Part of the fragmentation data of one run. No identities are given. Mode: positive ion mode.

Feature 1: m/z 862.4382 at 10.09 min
mz = 337.0424 h = 6.3
mz = 529.3821 h = 7.2
mz = 579.4626 h = 7.7
mz = 590.3629 h = 5.9
mz = 651.5773 h = 21.7
mz = 677.5463 h = 42.5
mz = 695.4810 h = 14.4
mz = 708.1524 h = 14.8
mz = 715.4139 h = 6.0
mz = 725.4918 h = 7.9
mz = 729.4750 h = 6.7
mz = 742.3228 h = 6.9
mz = 748.4023 h = 8.0
mz = 761.4792 h = 5.7
mz = 769.3207 h = 6.5
mz = 803.3557 h = 8.7
mz = 809.2994 h = 11.8
mz = 817.4147 h = 10.5
mz = 818.7747 h = 18.2
mz = 819.5458 h = 8.6
mz = 826.4681 h = 16.4
mz = 827.3506 h = 100.0
mz = 827.9660 h = 6.0
mz = 830.0693 h = 16.5
mz = 836.8340 h = 6.3
mz = 844.5048 h = 85.0
mz = 845.5104 h = 48.6
mz = 853.2689 h = 10.7

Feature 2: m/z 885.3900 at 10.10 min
mz = 283.0627 h = 3.1
mz = 453.2047 h = 68.2
mz = 454.2011 h = 100.0
mz = 455.2062 h = 69.8
mz = 625.6640 h = 9.3
mz = 850.4285 h = 4.6
mz = 866.8591 h = 4.5
mz = 867.5907 h = 7.9
mz = 868.5181 h = 4.2

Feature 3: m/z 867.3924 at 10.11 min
mz = 437.1753 h = 100.0
mz = 438.1375 h = 2.8
mz = 453.1735 h = 93.8
mz = 607.4726 h = 2.8
mz = 682.5289 h = 3.6
mz = 793.4429 h = 2.0
mz = 804.6828 h = 4.2
mz = 807.4628 h = 4.4
mz = 811.3035 h = 3.3
mz = 821.2030 h = 3.2
mz = 830.4206 h = 2.7
mz = 831.4782 h = 2.6
mz = 832.4642 h = 7.7
mz = 839.5241 h = 3.4
mz = 849.2762 h = 32.5
mz = 850.3523 h = 12.0

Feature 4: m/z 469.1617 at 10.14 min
mz = 133.0356 h = 2.6
mz = 275.1479 h = 2.1
mz = 297.1104 h = 2.3
mz = 319.1104 h = 100.0
mz = 321.1245 h = 9.7
mz = 395.1512 h = 2.4
mz = 409.2272 h = 4.6
mz = 423.2016 h = 3.0
mz = 450.2555 h = 2.4
mz = 451.2492 h = 17.0
mz = 460.6935 h = 2.6

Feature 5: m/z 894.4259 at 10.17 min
mz = 463.2651 h = 9.1
mz = 464.1805 h = 14.8
mz = 469.5035 h = 7.3
mz = 642.8301 h = 8.8
mz = 685.4637 h = 6.9
mz = 714.5475 h = 7.1
mz = 735.5173 h = 7.9
mz = 743.3230 h = 8.6
mz = 744.4624 h = 11.5
mz = 753.5508 h = 7.4
mz = 759.3620 h = 7.2
mz = 760.2972 h = 14.7
mz = 780.6855 h = 19.0
mz = 787.3244 h = 8.1
mz = 794.5467 h = 12.0
mz = 805.6182 h = 7.6
mz = 807.4155 h = 8.1
mz = 809.4065 h = 10.1
mz = 813.7183 h = 7.4
mz = 818.5328 h = 7.4
mz = 841.4039 h = 17.8
mz = 848.4100 h = 20.3
mz = 850.4152 h = 11.3
mz = 851.4979 h = 7.6
mz = 859.4259 h = 71.6
mz = 864.5630 h = 6.7
mz = 876.4012 h = 100.0
mz = 877.3828 h = 73.3

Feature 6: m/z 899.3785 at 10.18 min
mz = 453.2097 h = 51.5
mz = 469.1863 h = 31.8
mz = 487.2097 h = 29.2
mz = 601.3337 h = 37.2
mz = 603.3703 h = 28.2
mz = 619.3154 h = 21.3
mz = 629.2896 h = 7.9
mz = 639.5785 h = 12.6
mz = 655.3503 h = 16.3
mz = 659.6404 h = 11.1
mz = 701.3432 h = 12.4
mz = 706.5262 h = 8.2
mz = 714.6302 h = 21.5
mz = 749.3286 h = 23.0
mz = 785.6372 h = 29.8
mz = 798.7423 h = 11.0
mz = 805.3348 h = 12.4
mz = 812.4977 h = 8.4
mz = 822.3440 h = 8.3
mz = 825.5899 h = 11.4
mz = 855.4805 h = 9.6
mz = 861.4674 h = 11.5
mz = 863.8750 h = 20.3
mz = 867.4880 h = 9.3
mz = 869.5937 h = 8.8
mz = 871.5532 h = 8.6
mz = 881.3513 h = 100.0
mz = 882.2543 h = 72.5

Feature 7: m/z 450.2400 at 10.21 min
mz = 112.9843 h = 2.1
mz = 237.0950 h = 2.3
mz = 298.0849 h = 4.0
mz = 299.1617 h = 5.1
mz = 339.0623 h = 2.2
mz = 361.2169 h = 4.4
mz = 379.2065 h = 2.9
mz = 380.1912 h = 3.0
mz = 383.1828 h = 13.8
mz = 393.1171 h = 2.6
mz = 394.1140 h = 11.7
mz = 404.1735 h = 2.7
mz = 415.2111 h = 6.0
mz = 431.3000 h = 6.7
mz = 432.3277 h = 26.1
mz = 433.1880 h = 100.0
mz = 433.9285 h = 3.6

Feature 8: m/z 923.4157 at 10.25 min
mz = 241.2635 h = 16.3
mz = 297.0863 h = 14.4
mz = 399.2603 h = 13.6
mz = 469.2532 h = 18.9
mz = 491.2393 h = 11.8
mz = 499.2743 h = 11.7
mz = 623.5380 h = 10.8
mz = 625.6507 h = 15.9
mz = 626.3607 h = 11.9
mz = 627.3370 h = 16.0
mz = 640.2154 h = 11.1
mz = 663.6602 h = 35.2
mz = 668.4953 h = 18.3
mz = 679.1851 h = 17.7
mz = 703.3708 h = 12.4
mz = 713.4390 h = 10.3
mz = 714.9615 h = 10.4
mz = 772.3113 h = 13.5
mz = 774.3303 h = 14.5
mz = 809.3540 h = 13.3
mz = 843.5737 h = 20.5
mz = 888.5089 h = 34.8
mz = 891.5626 h = 14.8
mz = 897.0666 h = 18.2
mz = 903.1187 h = 10.3
mz = 905.4566 h = 100.0
mz = 906.3721 h = 33.1
mz = 917.4443 h = 28.1

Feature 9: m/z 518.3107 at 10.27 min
mz = 184.0559 h = 2.6
mz = 297.0560 h = 4.7
mz = 412.2133 h = 2.7
mz = 424.1766 h = 2.5
mz = 429.3029 h = 2.7
mz = 430.2568 h = 3.3
mz = 431.2597 h = 3.0
mz = 442.2586 h = 3.6
mz = 455.1832 h = 3.0
mz = 461.3255 h = 2.3
mz = 462.1873 h = 3.5
mz = 465.2615 h = 6.1
mz = 472.2189 h = 9.5
mz = 474.3108 h = 3.4
mz = 481.4170 h = 2.1
mz = 482.2892 h = 4.3
mz = 483.2982 h = 58.5
mz = 487.3770 h = 2.8
mz = 488.2592 h = 5.2
mz = 499.3212 h = 5.7
mz = 500.2658 h = 42.5
mz = 501.2116 h = 100.0
mz = 507.4451 h = 2.6
mz = 509.0578 h = 2.7
mz = 509.8229 h = 2.5

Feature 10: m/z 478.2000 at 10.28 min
mz = 119.0665 h = 68.9
mz = 120.0769 h = 38.1
mz = 121.0620 h = 9.8
mz = 133.0187 h = 7.7
mz = 223.1313 h = 4.8
mz = 251.1561 h = 16.6
mz = 252.1375 h = 12.8
mz = 253.1576 h = 14.1
mz = 267.1866 h = 5.2
mz = 268.1395 h = 4.8
mz = 269.1107 h = 7.2
mz = 279.1002 h = 7.7
mz = 280.1494 h = 9.8
mz = 281.1288 h = 11.6
mz = 297.1212 h = 4.4
mz = 298.1370 h = 4.4
mz = 299.1543 h = 4.7
mz = 357.1105 h = 7.5
mz = 358.1130 h = 13.9
mz = 413.1929 h = 4.6
mz = 414.2507 h = 5.4
mz = 415.2390 h = 25.8
mz = 430.2343 h = 7.8
mz = 431.2188 h = 7.7
mz = 432.2354 h = 100.0
mz = 459.3159 h = 5.5
mz = 460.2141 h = 28.7
mz = 461.2628 h = 28.5

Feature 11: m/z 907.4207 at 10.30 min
mz = 282.9187 h = 18.7
mz = 299.2033 h = 5.7
mz = 319.1818 h = 4.1
mz = 451.2775 h = 3.6
mz = 494.2971 h = 5.7
mz = 503.2493 h = 5.6
mz = 549.3495 h = 3.7
mz = 585.3481 h = 3.9
mz = 603.3617 h = 4.6
mz = 625.6342 h = 11.8
mz = 647.6272 h = 100.0
mz = 649.5910 h = 17.2
mz = 665.7532 h = 4.2
mz = 673.4658 h = 4.8
mz = 718.7301 h = 4.8
mz = 757.4492 h = 7.7
mz = 773.3886 h = 23.3
mz = 791.5305 h = 6.9
mz = 793.3616 h = 4.0
mz = 831.5983 h = 5.2
mz = 854.6827 h = 3.9
mz = 863.6958 h = 11.8
mz = 866.9760 h = 4.6
mz = 871.4307 h = 9.9
mz = 872.5363 h = 11.0
mz = 875.8895 h = 6.0
mz = 889.3850 h = 38.5
mz = 890.4919 h = 13.8

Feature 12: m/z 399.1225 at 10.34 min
mz = 119.0293 h = 34.2
mz = 132.9782 h = 9.3
mz = 187.0787 h = 16.6
mz = 195.0394 h = 5.9
mz = 198.9955 h = 5.4
mz = 212.9778 h = 19.3
mz = 249.0885 h = 22.9
mz = 262.1288 h = 4.7
mz = 283.0980 h = 5.2
mz = 284.1795 h = 9.7
mz = 285.1087 h = 33.3
mz = 293.1922 h = 5.6
mz = 297.1458 h = 31.6
mz = 299.1122 h = 40.3
mz = 328.1488 h = 5.7
mz = 329.1321 h = 23.4
mz = 339.2383 h = 5.0
mz = 343.1832 h = 7.6
mz = 353.1995 h = 15.0
mz = 355.2346 h = 4.4
mz = 357.1718 h = 7.7
mz = 361.2347 h = 5.4
mz = 363.2058 h = 11.3
mz = 369.2427 h = 7.2
mz = 371.1668 h = 4.8
mz = 380.2735 h = 5.4
mz = 381.1974 h = 100.0
mz = 382.1761 h = 7.2

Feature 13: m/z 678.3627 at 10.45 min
mz = 184.0193 h = 12.0
mz = 493.3575 h = 29.6
mz = 573.3848 h = 3.2
mz = 618.3989 h = 2.5
mz = 622.3464 h = 2.6
mz = 632.4474 h = 2.3
mz = 643.3873 h = 10.6
mz = 660.2721 h = 23.7
mz = 661.4069 h = 100.0
mz = 669.1850 h = 2.1

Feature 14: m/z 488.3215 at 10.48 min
mz = 119.0854 h = 35.5
mz = 120.0886 h = 3.3
mz = 133.0647 h = 6.2
mz = 133.0861 h = 3.4
mz = 135.0802 h = 8.2
mz = 195.1227 h = 9.7
mz = 221.1168 h = 65.4
mz = 265.1428 h = 2.5
mz = 277.1799 h = 5.0
mz = 321.2055 h = 100.0

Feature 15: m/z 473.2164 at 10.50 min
mz = 119.0145 h = 74.6
mz = 251.1357 h = 3.1
mz = 323.1901 h = 8.1
mz = 337.1723 h = 7.2
mz = 353.1029 h = 4.2
mz = 357.2026 h = 3.4
mz = 359.1488 h = 3.1
mz = 367.1671 h = 4.9
mz = 379.0981 h = 5.2
mz = 384.9484 h = 8.2
mz = 399.1784 h = 9.1
mz = 403.2206 h = 3.6
mz = 409.3387 h = 3.8
mz = 410.2903 h = 3.0
mz = 411.2657 h = 3.6
mz = 413.2131 h = 7.7
mz = 416.2717 h = 3.4
mz = 417.2719 h = 8.4
mz = 427.1613 h = 28.6
mz = 429.1819 h = 6.8
mz = 437.3192 h = 5.1
mz = 438.2580 h = 7.3
mz = 443.0608 h = 6.2
mz = 445.2321 h = 8.0
mz = 453.1923 h = 5.4
mz = 455.2007 h = 100.0
mz = 456.2253 h = 25.0
mz = 464.6833 h = 3.4

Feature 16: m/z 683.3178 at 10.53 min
mz = 369.4514 h = 9.1
mz = 415.1995 h = 12.0
mz = 417.3086 h = 12.4
mz = 424.3105 h = 7.9
mz = 437.4279 h = 7.7
mz = 484.3730 h = 6.5
mz = 494.0640 h = 7.0
mz = 498.4049 h = 8.6
mz = 502.7906 h = 8.0
mz = 549.3214 h = 9.0
mz = 563.2963 h = 9.8
mz = 567.0925 h = 8.0
mz = 569.1637 h = 11.1
mz = 570.1692 h = 7.4
mz = 578.1310 h = 8.8
mz = 595.0607 h = 6.7
mz = 602.4823 h = 7.7
mz = 609.3798 h = 6.6
mz = 627.1023 h = 15.0
mz = 637.3922 h = 16.1
mz = 639.4763 h = 8.5
mz = 641.6376 h = 7.6
mz = 647.3238 h = 9.0
mz = 648.4020 h = 35.1
mz = 651.2103 h = 11.5
mz = 653.2653 h = 9.6
mz = 665.3557 h = 100.0
mz = 666.3345 h = 74.1

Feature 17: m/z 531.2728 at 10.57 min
mz = 119.0388 h = 35.0
mz = 133.0208 h = 32.6
mz = 151.0043 h = 3.4
mz = 157.0374 h = 4.5
mz = 171.0790 h = 2.3
mz = 187.1250 h = 3.2
mz = 199.0939 h = 4.5
mz = 217.1340 h = 4.7
mz = 229.0773 h = 2.4
mz = 235.1059 h = 66.5
mz = 237.1518 h = 9.4
mz = 243.0660 h = 33.8
mz = 245.0935 h = 3.6
mz = 247.0977 h = 5.6
mz = 261.0719 h = 12.5
mz = 277.0644 h = 4.9
mz = 279.0767 h = 16.1
mz = 295.0892 h = 3.5
mz = 307.0987 h = 73.0
mz = 395.1715 h = 2.3
mz = 397.1833 h = 55.0
mz = 411.1760 h = 100.0
mz = 513.3094 h = 2.7

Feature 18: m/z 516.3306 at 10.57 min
mz = 133.1003 h = 4.1
mz = 138.1656 h = 10.0
mz = 311.2794 h = 3.6
mz = 339.2007 h = 4.1
mz = 375.2686 h = 5.1
mz = 381.1085 h = 6.6
mz = 382.1727 h = 15.8
mz = 399.3419 h = 5.2
mz = 415.2242 h = 36.2
mz = 423.1821 h = 5.3
mz = 424.3233 h = 5.1
mz = 440.2470 h = 6.3
mz = 453.3384 h = 6.1
mz = 455.5578 h = 4.4
mz = 460.3092 h = 8.2
mz = 470.2699 h = 5.9
mz = 474.3693 h = 3.6
mz = 477.3278 h = 4.2
mz = 480.3709 h = 4.7
mz = 481.2494 h = 29.4
mz = 481.9108 h = 6.0
mz = 484.2878 h = 3.4
mz = 486.3797 h = 4.6
mz = 488.4117 h = 6.0
mz = 498.3215 h = 28.2
mz = 499.3340 h = 100.0
mz = 500.1852 h = 3.4
mz = 507.4482 h = 4.8

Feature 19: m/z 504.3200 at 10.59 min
mz = 295.2142 h = 2.3
mz = 363.3427 h = 3.6
mz = 385.0714 h = 2.1
mz = 401.2981 h = 2.1
mz = 413.2762 h = 4.1
mz = 415.1790 h = 39.4
mz = 416.2334 h = 3.9
mz = 417.1906 h = 5.9
mz = 419.4507 h = 2.7
mz = 422.2214 h = 3.0
mz = 430.2755 h = 8.3
mz = 458.2647 h = 3.2
mz = 469.2479 h = 28.4
mz = 486.2424 h = 22.1
mz = 487.2604 h = 100.0

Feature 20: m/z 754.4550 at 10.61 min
mz = 279.2862 h = 4.5
mz = 305.2996 h = 3.7
mz = 339.3091 h = 10.9
mz = 340.2959 h = 12.6
mz = 393.2281 h = 5.9
mz = 425.2104 h = 3.9
mz = 437.1210 h = 7.9
mz = 453.1933 h = 5.6
mz = 586.7515 h = 3.4
mz = 602.2567 h = 3.9
mz = 618.2441 h = 3.4
mz = 620.1486 h = 4.0
mz = 635.4852 h = 3.7
mz = 691.4536 h = 3.7
mz = 693.3917 h = 4.7
mz = 694.5118 h = 24.8
mz = 695.4789 h = 11.7
mz = 698.3696 h = 4.3
mz = 701.3923 h = 9.7
mz = 708.4434 h = 7.5
mz = 710.3704 h = 3.6
mz = 711.5034 h = 4.4
mz = 719.4370 h = 23.3
mz = 723.4112 h = 3.4
mz = 727.2374 h = 5.4
mz = 736.3981 h = 37.5
mz = 737.5132 h = 100.0
mz = 738.6540 h = 3.6

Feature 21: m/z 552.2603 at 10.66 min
mz = 119.9862 h = 13.2
mz = 137.9716 h = 47.7
mz = 415.1951 h = 9.4
mz = 417.1927 h = 2.9
mz = 418.0932 h = 5.9
mz = 479.3022 h = 2.5
mz = 516.2624 h = 11.6
mz = 517.3049 h = 3.3
mz = 534.2604 h = 100.0
mz = 535.3516 h = 21.4
mz = 543.5577 h = 2.4

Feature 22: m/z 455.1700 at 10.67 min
mz = 119.0849 h = 2.5
mz = 130.8858 h = 2.2
mz = 133.0654 h = 3.2
mz = 313.3698 h = 1.7
mz = 326.1873 h = 2.4
mz = 373.7458 h = 2.0
mz = 375.0067 h = 1.9
mz = 390.1330 h = 2.0
mz = 395.2141 h = 6.1
mz = 398.1027 h = 6.6
mz = 400.8653 h = 1.7
mz = 444.8397 h = 2.2
mz = 455.1632 h = 100.0

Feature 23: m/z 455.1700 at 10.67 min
mz = 133.0908 h = 4.6
mz = 226.1908 h = 8.4
mz = 227.1626 h = 7.0
mz = 305.2009 h = 8.4
mz = 319.1694 h = 4.4
mz = 320.1867 h = 7.6
mz = 321.1640 h = 8.5
mz = 357.2446 h = 6.0
mz = 361.1492 h = 12.8
mz = 373.3575 h = 6.5
mz = 379.2482 h = 9.7
mz = 381.2346 h = 10.2
mz = 385.2667 h = 9.8
mz = 395.2362 h = 28.2
mz = 397.2354 h = 5.4
mz = 398.0958 h = 100.0
mz = 399.2435 h = 8.5
mz = 409.2289 h = 14.6
mz = 410.0685 h = 4.8
mz = 411.2756 h = 18.4
mz = 419.2834 h = 9.1
mz = 423.3011 h = 5.1
mz = 425.2491 h = 32.8
mz = 427.3394 h = 7.6
mz = 436.3381 h = 17.8
mz = 437.2646 h = 93.3
mz = 438.3470 h = 20.4
mz = 455.1724 h = 96.1

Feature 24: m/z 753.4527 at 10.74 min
mz = 233.2252 h = 5.4
mz = 279.2793 h = 7.5
mz = 293.1652 h = 21.3
mz = 338.3476 h = 9.1
mz = 339.3417 h = 68.6
mz = 392.3786 h = 9.3
mz = 393.3201 h = 7.0
mz = 437.2637 h = 14.8
mz = 455.3066 h = 6.4
mz = 469.2068 h = 6.8
mz = 492.3042 h = 5.9
mz = 615.1225 h = 10.8
mz = 619.3528 h = 19.6
mz = 639.1107 h = 8.4
mz = 653.4073 h = 5.3
mz = 655.6246 h = 8.8
mz = 659.2921 h = 6.3
mz = 693.5665 h = 93.4
mz = 697.3997 h = 6.0
mz = 707.3226 h = 12.7
mz = 708.5854 h = 7.1
mz = 709.4943 h = 16.7
mz = 717.5105 h = 7.2
mz = 718.4014 h = 33.4
mz = 721.4472 h = 6.9
mz = 723.4150 h = 15.0
mz = 735.3607 h = 98.7
mz = 736.5189 h = 100.0

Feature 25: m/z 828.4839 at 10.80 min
mz = 395.3422 h = 6.8
mz = 396.3198 h = 9.1
mz = 412.2032 h = 9.8
mz = 413.2592 h = 26.5
mz = 414.4385 h = 46.7
mz = 563.3107 h = 5.7
mz = 627.6085 h = 5.5
mz = 628.6833 h = 17.6
mz = 629.5836 h = 100.0
mz = 642.5546 h = 4.7
mz = 643.4926 h = 21.1
mz = 665.0818 h = 4.5
mz = 667.3130 h = 4.5
mz = 677.3337 h = 7.9
mz = 681.5393 h = 5.6
mz = 691.3659 h = 11.0
mz = 695.3348 h = 6.0
mz = 736.4316 h = 4.9
mz = 737.3560 h = 6.1
mz = 741.4606 h = 9.0
mz = 775.4501 h = 8.7
mz = 782.5279 h = 6.4
mz = 784.3901 h = 5.0
mz = 792.7249 h = 5.4
mz = 793.5155 h = 30.9
mz = 809.8736 h = 5.8
mz = 810.5656 h = 43.1
mz = 811.5242 h = 42.7

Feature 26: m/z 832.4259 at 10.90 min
mz = 295.1244 h = 14.8
mz = 355.1950 h = 15.3
mz = 418.2373 h = 26.6
mz = 437.3017 h = 15.8
mz = 453.3762 h = 17.1
mz = 489.2787 h = 17.0
mz = 531.2823 h = 24.8
mz = 549.2221 h = 19.1
mz = 602.9180 h = 14.7
mz = 633.4794 h = 53.1
mz = 647.6351 h = 75.8
mz = 649.8395 h = 20.0
mz = 696.5029 h = 18.8
mz = 703.4091 h = 17.6
mz = 723.2578 h = 17.3
mz = 745.6262 h = 25.1
mz = 750.1757 h = 16.1
mz = 751.5377 h = 21.2
mz = 769.4408 h = 22.9
mz = 777.5403 h = 18.4
mz = 786.4498 h = 22.3
mz = 787.4908 h = 20.3
mz = 796.4005 h = 25.8
mz = 797.4142 h = 70.5
mz = 801.9773 h = 22.4
mz = 814.4460 h = 92.6
mz = 815.4990 h = 100.0
mz = 816.2886 h = 24.3

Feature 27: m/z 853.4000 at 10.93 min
mz = 423.1848 h = 11.9
mz = 437.1746 h = 65.7
mz = 438.1773 h = 100.0
mz = 439.1869 h = 78.4
mz = 453.1809 h = 8.3
mz = 653.5496 h = 2.9
mz = 654.6456 h = 9.3
mz = 668.4946 h = 2.8
mz = 793.5494 h = 3.6
mz = 809.6470 h = 2.4
mz = 818.5308 h = 7.3
mz = 834.6369 h = 2.5
mz = 835.5168 h = 9.6
mz = 836.5203 h = 18.0

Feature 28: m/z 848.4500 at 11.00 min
mz = 251.1833 h = 16.7
mz = 271.2503 h = 16.3
mz = 415.2736 h = 48.3
mz = 416.2672 h = 27.6
mz = 417.2413 h = 43.8
mz = 418.2012 h = 18.8
mz = 432.2064 h = 45.7
mz = 433.3575 h = 100.0
mz = 434.2697 h = 30.0
mz = 473.3314 h = 16.6
mz = 489.5363 h = 15.7
mz = 628.4449 h = 24.5
mz = 631.1046 h = 22.0
mz = 649.7039 h = 19.7
mz = 663.5547 h = 23.4
mz = 680.4747 h = 18.6
mz = 711.5139 h = 15.7
mz = 742.1542 h = 37.0
mz = 743.5238 h = 29.1
mz = 747.8972 h = 28.2
mz = 750.5199 h = 22.8
mz = 754.1838 h = 19.4
mz = 760.5104 h = 15.8
mz = 813.4905 h = 32.9
mz = 819.9351 h = 17.3
mz = 829.6771 h = 63.6
mz = 830.5082 h = 58.3
mz = 831.6481 h = 22.6

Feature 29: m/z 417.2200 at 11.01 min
mz = 91.0466 h = 4.0
mz = 119.0527 h = 100.0
mz = 120.0505 h = 73.0
mz = 121.0396 h = 19.2
mz = 126.9857 h = 6.9
mz = 128.0917 h = 3.3
mz = 128.9745 h = 2.2
mz = 133.0011 h = 5.0
mz = 134.0299 h = 3.4
mz = 249.1247 h = 2.7
mz = 278.0785 h = 5.4
mz = 279.0963 h = 6.1
mz = 281.1159 h = 2.3
mz = 295.1192 h = 4.4
mz = 296.0884 h = 16.5
mz = 297.0806 h = 23.8
mz = 399.1979 h = 4.2

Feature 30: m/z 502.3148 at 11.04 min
mz = 195.1738 h = 3.5
mz = 291.2943 h = 3.8
mz = 355.2921 h = 3.6
mz = 361.3224 h = 5.7
mz = 373.1224 h = 6.4
mz = 397.2589 h = 2.1
mz = 409.3125 h = 2.3
mz = 415.2816 h = 18.7
mz = 426.2885 h = 2.0
mz = 428.2869 h = 2.4
mz = 429.2899 h = 11.7
mz = 456.2975 h = 2.6
mz = 466.4868 h = 2.5
mz = 467.3110 h = 9.9
mz = 470.3718 h = 2.2
mz = 472.3949 h = 2.2
mz = 484.2253 h = 22.2
mz = 485.3234 h = 100.0

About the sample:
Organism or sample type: Homo sapiens
MS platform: LTQ Orbitrap Velos
Preparation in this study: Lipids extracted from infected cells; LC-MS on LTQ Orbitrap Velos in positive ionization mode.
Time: 48 h post-infection
Material: cells
Method: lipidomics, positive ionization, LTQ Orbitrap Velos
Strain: 2B4
Treatment: icSARS-CoV infection
Dose: MOI 5
Dataset: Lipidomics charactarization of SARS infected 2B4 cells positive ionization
